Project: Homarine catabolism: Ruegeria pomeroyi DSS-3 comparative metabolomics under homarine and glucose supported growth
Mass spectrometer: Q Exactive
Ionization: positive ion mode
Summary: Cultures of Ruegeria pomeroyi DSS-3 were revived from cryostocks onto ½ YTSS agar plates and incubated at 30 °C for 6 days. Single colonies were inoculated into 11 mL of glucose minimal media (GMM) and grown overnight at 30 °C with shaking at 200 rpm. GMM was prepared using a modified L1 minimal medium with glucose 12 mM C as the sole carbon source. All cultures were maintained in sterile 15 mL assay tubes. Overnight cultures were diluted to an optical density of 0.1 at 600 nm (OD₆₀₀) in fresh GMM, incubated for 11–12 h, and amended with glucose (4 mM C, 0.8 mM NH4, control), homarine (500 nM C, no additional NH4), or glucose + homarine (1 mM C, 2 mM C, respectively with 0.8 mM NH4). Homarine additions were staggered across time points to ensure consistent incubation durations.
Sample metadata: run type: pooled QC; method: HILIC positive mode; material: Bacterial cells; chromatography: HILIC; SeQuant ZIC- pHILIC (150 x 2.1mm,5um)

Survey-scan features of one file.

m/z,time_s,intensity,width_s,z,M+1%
875.5688,570,2.1e4,6,-,-
163.0957,571,1.2e5,15,-,-
874.0730,571,1.0e5,25,-,-
205.1181,571,8.7e4,12,-,-
171.0762,571,7.5e4,13,-,-
449.0484,571,3.0e4,8,-,-
874.5710,571,2.2e4,3,-,-
716.0242,571,5.5e4,54,-,-
159.0763,571,3.5e4,13,-,-
145.0623,571,2.6e4,9,-,-
181.0374,571,1.2e5,40,-,-
871.0777,571,6.4e4,6,-,-
232.0436,571,3.1e4,26,-,-
819.0717,571,2.7e4,2,-,-
548.0651,571,2.2e4,6,-,-
725.0475,571,2.1e4,3,-,-
606.0610,571,8.1e4,29,-,-
495.0625,571,5.8e4,21,-,-
131.0532,571,5.1e4,10,-,-
364.5516,571,3.7e4,5,-,-
610.0546,571,2.1e4,5,-,-
183.0740,571,2.1e4,10,-,-
418.5530,572,7.3e4,31,-,-
877.0681,572,4.5e4,1,-,-
363.5526,572,2.3e4,3,-,-
394.0480,572,2.2e4,2,-,-
367.5471,572,2.2e4,17,-,-
558.0507,572,3.0e4,11,-,-
505.0479,572,2.7e4,14,-,-
452.0446,572,2.5e4,25,-,-
166.0862,572,2.9e4,9,-,-
183.0346,572,2.1e4,26,-,-
471.5565,572,2.3e4,10,-,-
95.0189,572,1.8e4,31,-,-
60.0581,573,8.7e4,6,-,-
720.0179,573,5.3e4,61,-,-
61.0485,573,3.0e4,35,-,-
556.0538,573,1.2e5,30,-,-
875.0716,573,9.5e4,31,-,-
872.0762,573,8.6e4,28,-,-
200.0075,573,2.5e4,4,-,-
171.0841,573,2.0e4,10,-,-
122.0713,573,1.9e4,2,-,-
126.0550,573,2.6e4,13,-,-
153.0737,573,2.1e4,9,-,-
389.0559,573,8.1e4,40,-,-
823.0652,573,1.8e4,8,-,-
556.5541,573,1.8e4,2,-,-
579.5587,573,1.7e4,5,-,-
155.0539,574,1.4e5,2,-,-
126.1026,574,1.0e5,1,-,-
103.0869,574,8.6e4,2,-,-
198.0104,574,8.4e4,25,-,-
124.0870,574,6.9e4,2,-,-
98.0717,574,6.9e4,2,-,-
113.1076,574,5.8e4,2,-,-
270.1478,574,5.3e4,30,-,-
168.0689,574,4.4e4,1,-,-
97.0843,574,3.9e4,2,-,-
320.1701,574,3.8e4,2,-,-
109.0763,574,3.7e4,3,-,-
140.0817,574,3.1e4,2,-,-
127.0866,574,2.8e4,2,-,-
112.0871,574,2.7e4,6,-,-
126.0663,574,2.7e4,2,-,-
107.0606,574,2.2e4,6,-,-
129.0659,574,2.1e4,2,-,-
101.1077,574,2.1e4,3,-,-
740.0847,574,2.1e4,5,-,-
288.2894,574,1.9e4,2,-,-
209.9872,574,1.9e4,37,-,-
312.5467,574,5.6e4,27,-,-
213.0938,574,2.0e4,4,-,-
114.0552,575,1.8e4,19,-,-
710.5707,575,1.8e4,4,-,-
724.0123,575,1.7e4,5,-,-
60.0581,575,8.6e4,16,-,-
90.0611,576,2.0e4,2,-,-
394.0481,576,2.1e4,5,-,-
181.9988,576,2.0e4,14,-,-
869.0799,577,2.0e4,2,-,-
722.0156,577,3.4e4,49,-,-
230.0467,577,2.7e4,30,-,-
213.0939,577,1.9e4,3,-,-
123.0999,578,1.2e5,133,-,-
60.0673,580,1.8e4,3,-,-
148.0968,581,2.9e4,10,-,-
108.0810,581,2.8e4,3,-,-
169.0354,581,2.5e4,12,-,-
88.0641,581,3.2e4,13,-,-
143.1542,582,2.5e4,55,-,-
558.0510,582,1.9e4,3,-,-
230.1022,583,2.5e4,8,-,-
93.0218,583,4.3e4,76,-,-
106.0528,583,2.0e4,3,-,-
248.1320,585,1.3e5,12,-,-
106.0527,585,1.8e4,1,-,-
161.1071,585,5.6e4,30,-,-
106.0526,586,1.9e4,1,-,-
184.0968,586,2.2e4,11,-,-
187.1441,587,2.3e4,36,-,-
130.0499,588,5.8e4,6,-,-
106.0527,589,1.8e4,3,-,-
173.0209,591,2.0e4,7,-,-
87.0922,591,8.2e4,1,-,-
142.0800,591,7.7e4,1,-,-
156.9839,591,4.4e4,31,-,-
248.0608,591,2.6e4,8,-,-
140.0106,592,3.3e4,9,-,-
61.0404,592,1.2e5,43,-,-
98.9845,592,7.7e4,9,-,-
269.1106,592,1.8e4,11,-,-
269.0394,593,7.3e4,7,1,9
163.0734,593,3.2e4,8,-,-
185.0919,594,2.0e4,7,-,-
250.9877,594,3.0e4,9,-,-
385.1285,594,5.0e4,11,1,23
244.1178,594,3.5e4,9,-,-
226.1073,594,2.4e4,9,-,-
261.0967,594,1.8e4,8,-,-
130.0499,594,5.0e4,9,-,-
240.1421,594,2.9e4,14,-,-
100.0761,595,8.7e4,10,-,-
256.2633,595,2.1e4,15,-,-
153.0901,595,5.5e4,5,-,-
117.1137,595,5.0e4,5,-,-
206.0398,595,3.4e4,5,-,-
184.0578,595,3.3e4,6,-,-
325.0348,595,2.4e4,7,-,-
291.0212,595,3.1e4,6,-,-
191.9990,596,2.6e4,2,-,-
80.9484,597,1.4e5,8,-,-
82.9454,597,5.2e4,6,-,-
292.0353,597,4.4e4,8,-,-
204.0866,597,2.5e4,9,-,-
240.0531,597,3.6e4,6,-,-
96.9222,597,3.4e4,7,-,-
203.0525,598,1.1e5,10,-,-
124.0394,598,1.2e5,11,1,8
191.1104,599,2.5e4,48,-,-
182.0479,599,2.1e4,50,-,-
140.9590,599,1.7e4,13,-,-
105.0679,600,1.7e4,7,-,-
112.0508,600,2.9e4,35,-,-
145.0855,600,1.7e4,10,-,-
106.0752,600,1.8e4,28,-,-
235.0804,601,2.6e4,57,-,-
122.0813,601,3.1e4,31,-,-
263.1236,601,3.9e4,9,-,-
97.9917,602,5.8e4,18,-,-
176.0917,602,2.6e4,54,-,-
106.0865,603,9.0e4,21,-,-
261.1208,603,5.9e4,57,-,-
250.0509,603,5.7e4,63,-,-
238.1072,603,2.5e4,7,-,-
275.0735,607,2.4e4,8,-,-
160.1331,608,7.3e4,12,1,11
266.0998,608,1.8e4,19,-,-
112.0620,608,1.8e4,20,-,-
128.0567,609,2.8e4,11,-,-
192.0866,610,2.2e4,10,-,-
277.1392,611,3.6e4,9,-,-
203.0151,612,1.8e4,10,-,-
89.0714,612,1.3e5,1,-,-
98.0717,612,1.2e5,1,-,-
102.0665,612,1.1e5,1,-,-
69.0454,612,1.1e5,1,-,-
181.0113,612,1.1e5,1,-,-
111.0919,612,1.0e5,1,-,-
126.1026,612,9.7e4,1,-,-
124.1001,612,8.9e4,1,-,-
153.0901,612,8.9e4,1,-,-
117.0660,612,7.9e4,1,-,-
117.1024,612,7.8e4,1,-,-
123.1146,612,7.4e4,1,-,-
76.0763,612,7.0e4,1,-,-
115.0868,612,7.0e4,1,-,-
99.0920,612,6.0e4,1,-,-
176.1393,612,6.0e4,2,-,-
117.1137,612,5.9e4,1,-,-
127.0866,612,4.9e4,1,-,-
100.0509,612,4.2e4,1,-,-
112.0871,612,3.9e4,1,-,-
131.0815,612,3.7e4,1,-,-
128.0819,612,3.7e4,2,-,-
126.0663,612,3.4e4,1,-,-
145.0970,612,2.9e4,1,-,-
122.0715,612,2.0e4,3,-,-
152.0289,614,1.2e5,12,-,-
132.0428,615,2.7e4,12,-,-
134.0812,615,2.6e4,19,-,-
129.0408,615,1.9e4,13,-,-
98.0717,615,1.3e5,1,-,-
162.0760,615,1.2e5,1,-,-
89.0714,615,1.2e5,1,-,-
102.0665,615,1.1e5,1,-,-
97.0765,615,1.1e5,1,-,-
126.1027,615,1.1e5,1,-,-
142.0800,615,1.0e5,1,-,-
111.0919,615,9.9e4,1,-,-
